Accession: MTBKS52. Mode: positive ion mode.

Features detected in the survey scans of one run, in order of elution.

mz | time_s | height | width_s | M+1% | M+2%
596.155 | 240 | 4.1e1 | 3 | - | -
186.954 | 240 | 3.8e1 | 11 | - | -
128.950 | 241 | 3.8e1 | 5 | - | -
207.142 | 241 | 1.3e1 | 4 | - | -
114.968 | 241 | 1.2e1 | 7 | - | -
610.253 | 242 | 2.5e1 | 4 | - | -
141.958 | 242 | 3.1e1 | 13 | - | -
113.961 | 243 | 4.8e1 | 10 | - | -
100.504 | 243 | 1.0e1 | 5 | - | -
157.997 | 244 | 1.9e1 | 6 | - | -
587.122 | 244 | 5.7e1 | 3 | - | -
433.106 | 244 | 3.7e1 | 3 | - | -
727.192 | 245 | 5.5e1 | 4 | - | -
547.126 | 245 | 5.3e1 | 4 | - | -
159.964 | 245 | 1.6e1 | 6 | - | -
435.994 | 245 | 2.9e1 | 4 | - | -
728.045 | 246 | 9.7e0 | 3 | - | -
611.155 | 247 | 5.5e1 | 5 | 48 | -
595.132 | 247 | 1.6e1 | 3 | - | -
111.980 | 247 | 1.5e1 | 6 | - | -
114.971 | 248 | 1.0e1 | 3 | - | -
151.035 | 248 | 5.2e1 | 4 | - | -
159.099 | 249 | 2.0e1 | 6 | - | -
310.038 | 249 | 1.8e1 | 4 | - | -
603.100 | 249 | 1.4e1 | 4 | - | -
618.044 | 250 | 5.8e1 | 3 | 56 | -
664.057 | 250 | 4.3e1 | 4 | - | -
303.138 | 251 | 3.0e1 | 4 | - | -
112.011 | 251 | 1.4e1 | 6 | - | -
708.060 | 251 | 8.1e0 | 3 | - | -
110.016 | 253 | 1.3e1 | 7 | - | -
186.951 | 254 | 2.9e1 | 5 | - | -
128.947 | 255 | 4.1e1 | 4 | - | -
112.957 | 255 | 1.5e1 | 5 | - | -
100.503 | 255 | 7.3e0 | 9 | - | -
610.250 | 255 | 2.1e1 | 3 | - | -
145.931 | 255 | 1.5e1 | 11 | - | -
130.008 | 255 | 8.1e0 | 9 | - | -
237.185 | 256 | 4.7e1 | 4 | - | -
646.069 | 257 | 1.4e1 | 4 | - | -
530.043 | 257 | 1.7e1 | 2 | - | -
563.199 | 257 | 1.3e1 | 4 | - | -
326.039 | 257 | 1.0e1 | 4 | - | -
115.967 | 257 | 8.6e0 | 6 | - | -
159.958 | 257 | 8.1e0 | 5 | - | -
694.069 | 258 | 1.9e1 | 3 | 42 | -
114.969 | 258 | 9.1e0 | 4 | - | -
518.202 | 258 | 1.0e1 | 5 | - | -
110.016 | 259 | 1.1e1 | 8 | - | -
112.954 | 260 | 9.1e0 | 3 | - | -
111.017 | 260 | 3.7e1 | 31 | - | -
157.997 | 260 | 1.8e1 | 3 | - | -
111.982 | 261 | 2.1e1 | 11 | - | -
143.953 | 261 | 1.0e1 | 4 | - | -
112.013 | 262 | 1.6e1 | 14 | - | -
145.931 | 262 | 1.5e1 | 4 | - | -
105.031 | 263 | 3.3e1 | 2 | - | -
536.220 | 263 | 2.4e1 | 3 | - | -
611.146 | 263 | 1.7e1 | 10 | - | -
100.508 | 264 | 8.1e0 | 9 | - | -
114.968 | 264 | 1.0e1 | 4 | - | -
341.041 | 265 | 8.1e0 | 4 | - | -
1271.311 | 265 | 3.4e1 | 3 | - | -
801.171 | 265 | 2.6e1 | 4 | - | -
820.197 | 265 | 2.2e1 | 4 | - | -
657.140 | 265 | 1.5e1 | 5 | - | -
681.094 | 266 | 5.8e1 | 3 | - | -
841.097 | 266 | 4.2e1 | 3 | - | -
1464.279 | 266 | 2.5e1 | 3 | - | -
1305.246 | 266 | 2.0e1 | 4 | - | -
577.133 | 266 | 1.8e1 | 4 | - | -
484.240 | 266 | 1.0e1 | 4 | - | -
786.174 | 266 | 2.0e1 | 3 | - | -
676.079 | 266 | 1.4e1 | 5 | - | -
803.174 | 266 | 9.1e0 | 3 | - | -
596.162 | 267 | 3.8e1 | 3 | - | -
579.166 | 267 | 3.1e1 | 2 | - | -
111.978 | 267 | 1.5e1 | 6 | - | -
171.991 | 267 | 1.0e1 | 9 | - | -
115.962 | 268 | 1.3e1 | 15 | - | -
113.961 | 269 | 5.2e1 | 12 | - | -
209.080 | 269 | 1.1e1 | 5 | - | -
536.219 | 270 | 2.2e1 | 4 | 41 | -
100.506 | 270 | 1.1e1 | 5 | - | -
737.394 | 270 | 1.1e1 | 4 | - | -
801.215 | 271 | 3.5e1 | 3 | - | -
653.120 | 271 | 5.8e1 | 4 | - | -
111.981 | 272 | 1.4e1 | 3 | - | -
715.113 | 272 | 3.0e1 | 4 | - | -
579.160 | 272 | 3.0e1 | 5 | - | -
186.958 | 274 | 3.3e1 | 4 | - | -
110.013 | 274 | 2.1e1 | 3 | - | -
111.016 | 274 | 3.7e1 | 9 | - | -
112.955 | 274 | 1.2e1 | 4 | - | -
609.173 | 275 | 2.5e1 | 4 | - | -
757.185 | 276 | 4.4e1 | 3 | - | -
158.002 | 276 | 2.1e1 | 6 | - | -
141.957 | 276 | 3.7e1 | 21 | - | -
159.953 | 276 | 8.1e0 | 4 | - | -
186.954 | 277 | 4.4e1 | 14 | - | -
625.155 | 277 | 3.9e1 | 4 | - | -
163.133 | 278 | 1.2e1 | 3 | - | -
145.926 | 279 | 1.0e1 | 6 | - | -
137.058 | 279 | 2.6e1 | 3 | - | -
543.170 | 280 | 6.6e1 | 3 | - | -
316.051 | 280 | 1.1e1 | 2 | - | -
193.088 | 280 | 1.0e1 | 4 | - | -
758.175 | 280 | 4.9e1 | 4 | - | -
169.977 | 281 | 2.0e1 | 5 | - | -
157.997 | 281 | 1.4e1 | 4 | - | -
179.065 | 281 | 7.2e0 | 4 | - | -
112.013 | 283 | 1.7e1 | 16 | - | -
111.983 | 283 | 1.1e1 | 9 | - | -
577.138 | 284 | 2.2e1 | 5 | - | -
625.176 | 285 | 2.8e1 | 4 | - | -
831.225 | 286 | 1.4e1 | 4 | - | -
112.956 | 286 | 1.0e1 | 5 | - | -
321.056 | 286 | 6.2e1 | 2 | - | -
145.929 | 286 | 1.6e1 | 5 | - | -
115.963 | 286 | 1.3e1 | 6 | - | -
143.952 | 287 | 9.0e0 | 6 | - | -
207.063 | 290 | 3.5e1 | 3 | - | -
374.995 | 290 | 3.1e1 | 3 | - | -
145.924 | 290 | 1.1e1 | 4 | - | -
854.114 | 291 | 4.2e1 | 3 | - | -
678.084 | 291 | 3.6e1 | 3 | - | -
856.130 | 291 | 2.4e1 | 2 | - | -
815.176 | 291 | 2.4e1 | 3 | - | -
332.081 | 292 | 5.0e1 | 4 | - | -
428.055 | 292 | 2.0e1 | 3 | - | -
1565.291 | 292 | 2.0e1 | 4 | - | -
796.122 | 292 | 1.4e1 | 3 | - | -
798.151 | 292 | 2.4e1 | 4 | - | -
1596.327 | 292 | 2.1e1 | 4 | - | -
211.134 | 292 | 1.6e1 | 5 | - | -
799.198 | 292 | 1.5e1 | 4 | - | -
787.172 | 293 | 1.8e1 | 4 | - | -
777.229 | 293 | 1.4e1 | 3 | - | -
1594.315 | 293 | 4.7e1 | 4 | - | -
648.069 | 293 | 3.7e1 | 4 | - | -
797.636 | 293 | 2.9e1 | 4 | - | -
595.152 | 294 | 3.4e1 | 14 | - | -
786.187 | 294 | 1.9e1 | 3 | - | -
577.144 | 295 | 2.7e1 | 6 | - | -
347.072 | 295 | 6.0e1 | 2 | - | -
509.123 | 295 | 3.2e1 | 4 | - | -
207.060 | 297 | 4.0e1 | 2 | - | -
516.144 | 297 | 2.0e1 | 3 | - | -
717.168 | 297 | 8.1e0 | 5 | - | -
157.999 | 297 | 2.1e1 | 7 | - | -
577.134 | 298 | 2.5e1 | 4 | - | -
568.184 | 298 | 9.1e0 | 3 | - | -
154.980 | 299 | 9.0e0 | 4 | - | -
671.184 | 300 | 4.1e1 | 2 | - | -
110.013 | 300 | 1.5e1 | 9 | - | -
112.956 | 300 | 1.3e1 | 4 | - | -
145.923 | 300 | 1.4e1 | 3 | - | -
577.145 | 301 | 3.5e1 | 3 | - | -
156.964 | 301 | 1.2e1 | 8 | - | -
515.172 | 301 | 1.9e1 | 4 | - | -
189.085 | 301 | 1.2e1 | 4 | - | -
594.258 | 302 | 2.9e1 | 4 | 48 | -
569.307 | 303 | 1.8e1 | 5 | - | -
100.507 | 304 | 1.4e1 | 8 | - | -
114.964 | 304 | 1.0e1 | 7 | - | -
130.965 | 305 | 5.9e1 | 45 | - | -
311.121 | 305 | 1.3e1 | 6 | - | -
177.047 | 306 | 1.3e1 | 2 | - | -
307.096 | 307 | 2.0e1 | 3 | - | -
159.958 | 307 | 1.1e1 | 5 | - | -
117.952 | 307 | 8.7e0 | 3 | - | -
186.951 | 308 | 3.8e1 | 16 | - | -
595.156 | 308 | 2.2e1 | 4 | - | -
169.977 | 308 | 1.3e1 | 3 | - | -
258.887 | 308 | 8.1e0 | 5 | - | -
317.021 | 309 | 4.4e1 | 4 | - | -
117.932 | 310 | 8.2e0 | 4 | - | -
111.516 | 310 | 8.1e0 | 4 | - | -
156.965 | 310 | 1.2e1 | 10 | - | -
171.992 | 311 | 1.0e1 | 4 | - | -
154.979 | 312 | 1.2e1 | 5 | - | -
100.503 | 312 | 9.1e0 | 9 | - | -
126.960 | 312 | 8.1e0 | 4 | - | -
100.506 | 313 | 1.3e1 | 4 | - | -
105.029 | 314 | 2.0e1 | 3 | - | -
157.998 | 315 | 1.9e1 | 7 | - | -
141.959 | 317 | 3.7e1 | 6 | - | -
591.067 | 318 | 8.1e0 | 4 | - | -
331.077 | 318 | 6.2e1 | 4 | - | -
1038.161 | 318 | 5.2e1 | 4 | - | -
186.956 | 318 | 3.3e1 | 5 | - | -
525.108 | 319 | 2.0e1 | 5 | - | -
159.961 | 319 | 1.1e1 | 8 | - | -
469.043 | 319 | 1.0e1 | 5 | - | -
588.066 | 319 | 5.6e1 | 3 | - | -
139.983 | 319 | 1.1e1 | 9 | - | -
592.050 | 320 | 4.3e1 | 5 | - | -
507.107 | 320 | 2.6e1 | 3 | - | -
111.982 | 320 | 2.2e1 | 9 | - | -
133.097 | 321 | 2.2e1 | 2 | - | -
845.191 | 321 | 1.8e1 | 4 | - | -
158.003 | 321 | 1.6e1 | 5 | - | -
424.113 | 322 | 1.9e1 | 2 | - | -
130.964 | 322 | 5.5e1 | 19 | - | -
145.927 | 322 | 1.8e1 | 5 | - | -
114.969 | 322 | 1.5e1 | 9 | - | -
110.015 | 323 | 1.6e1 | 15 | - | -
149.122 | 323 | 9.1e0 | 4 | - | -
117.959 | 323 | 9.1e0 | 3 | - | -
112.013 | 323 | 2.4e1 | 4 | - | -
521.238 | 324 | 9.1e0 | 5 | - | -
185.109 | 324 | 1.1e1 | 3 | - | -
143.961 | 325 | 9.1e0 | 4 | - | -
169.980 | 326 | 1.4e1 | 5 | - | -
741.213 | 326 | 1.1e1 | 6 | - | -
182.962 | 326 | 1.2e1 | 4 | - | -
111.516 | 326 | 8.1e0 | 6 | - | -
115.961 | 327 | 1.4e1 | 8 | - | -
171.991 | 327 | 1.2e1 | 3 | - | -
111.980 | 329 | 2.2e1 | 9 | - | -
130.966 | 330 | 5.1e1 | 3 | - | -
112.013 | 330 | 2.0e1 | 5 | - | -
102.011 | 330 | 9.7e0 | 5 | - | -
128.949 | 331 | 5.8e1 | 72 | - | -
771.199 | 331 | 2.2e1 | 2 | - | -
963.243 | 331 | 1.4e1 | 3 | - | -
112.954 | 332 | 1.3e1 | 14 | - | -
515.142 | 332 | 5.5e1 | 5 | - | -
745.172 | 332 | 4.4e1 | 4 | - | -
491.108 | 332 | 1.1e1 | 6 | - | -
711.171 | 333 | 3.0e1 | 4 | - | -
114.967 | 333 | 1.4e1 | 5 | - | -
169.977 | 334 | 1.2e1 | 9 | - | -
171.991 | 335 | 1.5e1 | 4 | - | -
236.164 | 336 | 1.0e1 | 7 | - | -
130.004 | 336 | 8.2e0 | 5 | - | -
110.017 | 336 | 2.3e1 | 5 | - | -
145.928 | 336 | 1.7e1 | 4 | - | -
141.957 | 337 | 3.8e1 | 23 | - | -
401.153 | 338 | 1.3e1 | 4 | - | -
159.966 | 338 | 1.2e1 | 3 | - | -
497.200 | 338 | 8.1e0 | 3 | - | -
241.879 | 338 | 7.6e0 | 5 | - | -
186.953 | 339 | 4.1e1 | 18 | - | -
599.302 | 339 | 3.5e1 | 4 | - | -
102.025 | 340 | 8.1e0 | 6 | - | -
102.011 | 340 | 8.1e0 | 3 | - | -
111.981 | 341 | 1.8e1 | 5 | - | -
567.160 | 342 | 3.1e1 | 4 | - | -
129.947 | 342 | 1.0e1 | 3 | - | -
100.009 | 342 | 8.1e0 | 4 | - | -
159.967 | 343 | 1.0e1 | 4 | - | -
773.231 | 344 | 1.1e1 | 5 | - | -
156.965 | 344 | 1.0e1 | 6 | - | -
712.158 | 344 | 1.0e1 | 6 | - | -
112.957 | 345 | 1.4e1 | 11 | - | -
139.983 | 346 | 1.4e1 | 4 | - | -
331.074 | 347 | 2.0e1 | 5 | - | -
111.980 | 347 | 1.7e1 | 5 | - | -
117.939 | 347 | 9.8e0 | 5 | - | -
115.965 | 348 | 1.7e1 | 4 | - | -
117.930 | 348 | 9.1e0 | 3 | - | -
110.013 | 348 | 1.5e1 | 10 | - | -
128.948 | 349 | 5.7e1 | 5 | - | -
227.021 | 351 | 1.2e1 | 4 | - | -
557.153 | 351 | 4.1e1 | 5 | - | -
114.969 | 351 | 1.2e1 | 3 | - | -
145.933 | 352 | 9.1e0 | 5 | - | -
141.955 | 352 | 3.7e1 | 13 | - | -
159.958 | 352 | 1.4e1 | 4 | - | -
775.193 | 353 | 5.8e1 | 6 | 40 | -
143.954 | 353 | 9.1e0 | 4 | - | -
111.519 | 353 | 7.1e0 | 4 | - | -
139.036 | 354 | 3.3e1 | 4 | - | -
237.954 | 354 | 3.5e1 | 3 | - | -
121.029 | 354 | 1.4e1 | 2 | - | -
171.148 | 354 | 1.3e1 | 4 | - | -
128.949 | 355 | 5.9e1 | 26 | - | -
111.984 | 357 | 2.0e1 | 5 | - | -
114.970 | 358 | 1.0e1 | 4 | - | -
112.960 | 358 | 1.8e1 | 3 | - | -
258.883 | 359 | 8.1e0 | 4 | - | -
746.186 | 359 | 1.2e1 | 4 | - | -
169.974 | 360 | 1.8e1 | 5 | - | -
102.016 | 361 | 1.0e1 | 4 | - | -
143.960 | 361 | 9.1e0 | 5 | - | -
186.953 | 362 | 5.1e1 | 11 | - | -
699.167 | 363 | 3.7e1 | 5 | - | -
241.874 | 363 | 1.3e1 | 8 | - | -
139.986 | 363 | 1.2e1 | 10 | - | -
100.507 | 363 | 1.1e1 | 3 | - | -
660.179 | 364 | 1.0e1 | 4 | - | -
117.931 | 365 | 1.2e1 | 8 | - | -
236.936 | 365 | 8.1e0 | 6 | - | -
331.061 | 365 | 1.2e1 | 3 | - | -
112.014 | 366 | 3.1e1 | 29 | - | -
115.961 | 366 | 2.1e1 | 5 | - | -
157.996 | 366 | 1.9e1 | 5 | - | -
184.979 | 366 | 1.2e1 | 5 | - | -
169.977 | 366 | 1.2e1 | 6 | - | -
689.187 | 367 | 3.7e1 | 4 | - | -
114.969 | 367 | 1.4e1 | 8 | - | -
143.959 | 367 | 8.7e0 | 4 | - | -
111.519 | 367 | 8.1e0 | 6 | - | -
689.197 | 368 | 4.0e1 | 4 | - | -
145.934 | 370 | 1.9e1 | 6 | - | -
186.959 | 370 | 3.6e1 | 6 | - | -
100.506 | 371 | 1.3e1 | 7 | - | -
115.965 | 371 | 1.8e1 | 9 | - | -
156.960 | 372 | 1.5e1 | 4 | - | -
171.989 | 373 | 1.6e1 | 5 | - | -
111.978 | 375 | 2.1e1 | 5 | - | -
111.982 | 375 | 2.3e1 | 12 | - | -
117.931 | 375 | 1.1e1 | 5 | - | -
149.949 | 375 | 9.1e0 | 8 | - | -
111.518 | 376 | 1.1e1 | 8 | - | -
102.028 | 377 | 1.0e1 | 5 | - | -
100.503 | 377 | 9.1e0 | 6 | - | -
159.958 | 377 | 1.4e1 | 6 | - | -
171.993 | 378 | 1.7e1 | 3 | - | -
169.974 | 378 | 1.7e1 | 3 | - | -
145.926 | 379 | 1.4e1 | 4 | - | -
100.507 | 379 | 1.5e1 | 8 | - | -
156.968 | 379 | 1.4e1 | 5 | - | -
241.888 | 379 | 9.1e0 | 4 | - | -
430.124 | 380 | 3.6e1 | 4 | - | -
179.139 | 380 | 1.8e1 | 3 | - | -
110.014 | 381 | 1.6e1 | 6 | - | -
149.949 | 381 | 9.1e0 | 8 | - | -
669.166 | 382 | 1.7e1 | 6 | - | -
143.954 | 382 | 1.3e1 | 4 | - | -
140.994 | 382 | 7.8e0 | 4 | - | -
796.248 | 383 | 5.1e1 | 5 | - | -
801.210 | 383 | 3.8e1 | 6 | 53 | -
158.002 | 384 | 1.7e1 | 5 | - | -
548.283 | 384 | 1.3e1 | 4 | - | -
177.053 | 384 | 1.3e1 | 4 | - | -
139.981 | 384 | 1.0e1 | 6 | - | -
255.208 | 385 | 2.5e1 | 4 | - | -
303.878 | 385 | 8.1e0 | 7 | - | -
114.967 | 386 | 1.3e1 | 4 | - | -
100.501 | 386 | 1.0e1 | 4 | - | -
171.988 | 386 | 1.5e1 | 6 | - | -
141.956 | 387 | 3.2e1 | 3 | - | -
186.952 | 388 | 4.3e1 | 6 | - | -
111.520 | 388 | 9.1e0 | 4 | - | -
117.957 | 388 | 8.0e0 | 6 | - | -
729.197 | 388 | 1.6e1 | 4 | - | -
139.987 | 388 | 1.3e1 | 5 | - | -
126.957 | 390 | 9.1e0 | 5 | - | -
149.952 | 390 | 1.3e1 | 13 | - | -
128.947 | 391 | 5.9e1 | 6 | - | -
111.518 | 391 | 1.1e1 | 10 | - | -
186.955 | 393 | 4.2e1 | 8 | - | -
143.959 | 393 | 1.2e1 | 3 | - | -
112.954 | 394 | 1.8e1 | 2 | - | -
159.959 | 394 | 1.0e1 | 3 | - | -
112.013 | 395 | 2.9e1 | 13 | - | -
114.970 | 395 | 1.7e1 | 8 | - | -
549.304 | 396 | 1.8e1 | 5 | - | -
171.994 | 396 | 1.5e1 | 6 | - | -
110.015 | 397 | 2.2e1 | 26 | - | -
141.959 | 398 | 3.3e1 | 4 | - | -
567.300 | 398 | 1.3e1 | 5 | - | -
112.956 | 400 | 1.6e1 | 6 | - | -
100.508 | 400 | 1.8e1 | 6 | - | -
112.014 | 402 | 4.0e1 | 8 | - | -
100.505 | 402 | 1.8e1 | 9 | - | -
114.966 | 402 | 1.0e1 | 7 | - | -
159.959 | 404 | 1.6e1 | 4 | - | -
143.956 | 404 | 1.2e1 | 7 | - | -
130.007 | 404 | 9.1e0 | 4 | - | -
128.949 | 406 | 6.5e1 | 38 | - | -
139.987 | 407 | 2.1e1 | 8 | - | -
158.002 | 407 | 1.5e1 | 6 | - | -
156.963 | 407 | 1.4e1 | 10 | - | -
186.955 | 407 | 5.5e1 | 29 | - | -
115.963 | 407 | 1.8e1 | 5 | - | -
117.929 | 407 | 9.1e0 | 4 | - | -
169.976 | 409 | 1.5e1 | 4 | - | -
303.874 | 410 | 1.1e1 | 4 | - | -
171.989 | 410 | 2.0e1 | 3 | - | -
110.017 | 411 | 2.0e1 | 4 | - | -
111.520 | 411 | 8.5e0 | 3 | - | -
143.962 | 412 | 1.1e1 | 4 | - | -
143.955 | 413 | 1.1e1 | 3 | - | -
182.983 | 413 | 9.1e0 | 5 | - | -
157.999 | 414 | 2.2e1 | 3 | - | -
169.974 | 415 | 1.3e1 | 5 | - | -
159.957 | 415 | 1.3e1 | 3 | - | -
112.953 | 416 | 1.3e1 | 6 | - | -
117.958 | 417 | 1.1e1 | 4 | - | -
102.012 | 417 | 1.0e1 | 5 | - | -
126.951 | 417 | 9.1e0 | 4 | - | -
111.982 | 418 | 2.7e1 | 16 | - | -
114.969 | 418 | 1.7e1 | 5 | - | -
258.885 | 418 | 1.1e1 | 5 | - | -
186.951 | 418 | 4.1e1 | 6 | - | -
115.962 | 418 | 2.0e1 | 11 | - | -
117.931 | 419 | 9.1e0 | 6 | - | -
